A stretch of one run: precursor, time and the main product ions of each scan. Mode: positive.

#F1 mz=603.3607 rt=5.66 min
#m/z	abundance
414.2611	10000
456.2715	3706
175.1116	1063
332.2578	690
161.0959	461

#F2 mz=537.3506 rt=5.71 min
#m/z	abundance
348.2529	10000
161.0959	5938
330.2423	3950
434.2900	3154
175.1117	3071
189.1273	2266
245.1896	1648
147.0804	1550
203.1430	510
105.0702	473

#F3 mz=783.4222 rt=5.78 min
#m/z	abundance
358.2547	10000
161.0959	1603
783.4250	1417
175.1116	1130
189.1272	752
245.1900	579
357.2581	563
274.1604	442

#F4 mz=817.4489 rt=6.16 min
#m/z	abundance
392.2790	10000
161.0959	4595
175.1115	3232
670.3579	2424
189.1272	1672
147.0802	1381
245.1897	1054
87.0445	627
105.0701	459
203.1428	419

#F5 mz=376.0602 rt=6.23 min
#m/z	abundance
98.9846	10000
176.9890	2529
252.9970	1456
174.9921	1235
331.0020	921
254.9940	762
130.1591	606

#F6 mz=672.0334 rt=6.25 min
#m/z	abundance
98.9845	10000
174.9921	4087
250.9998	2333
329.0048	1868
327.0077	1772
252.9968	1159
176.9889	768

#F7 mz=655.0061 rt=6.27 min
#m/z	abundance
98.9845	10000
174.9920	3103
250.9997	1432
252.9967	698
176.9889	602

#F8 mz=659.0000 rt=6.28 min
#m/z	abundance
98.9845	10000
174.9920	1866
176.9889	1737
252.9968	1270
254.9939	449
250.9998	425

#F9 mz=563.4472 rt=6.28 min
#m/z	abundance
374.3414	10000
175.1116	1132
161.0959	1056
128.1434	739
189.1272	527
147.0802	421

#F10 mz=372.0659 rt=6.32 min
#m/z	abundance
98.9846	10000
174.9921	3481
251.0000	1781
337.2371	897
327.0078	798
319.2267	414

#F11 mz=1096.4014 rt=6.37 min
#m/z	abundance
149.0233	10000
193.0494	5840
89.0602	3616
281.1017	3293
237.0755	1998
473.1437	1841
133.0858	1289

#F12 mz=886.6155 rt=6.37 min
#m/z	abundance
392.2792	10000
592.4355	6235
87.0445	2146
161.0959	2010
175.1115	1859
348.2521	1035
189.1273	974
245.1893	746
739.5250	623
147.0803	616
407.2922	517
346.2374	480
247.2057	434
491.3873	403

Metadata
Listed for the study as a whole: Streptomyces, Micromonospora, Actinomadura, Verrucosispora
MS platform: Q Exactive
Sample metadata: strain: PTE-020; time: 7 days; medium: medium A1; method: Q Exactive, C18, positive mode; extract: ethyl acetate; material: bacterial culture crude extract
Project: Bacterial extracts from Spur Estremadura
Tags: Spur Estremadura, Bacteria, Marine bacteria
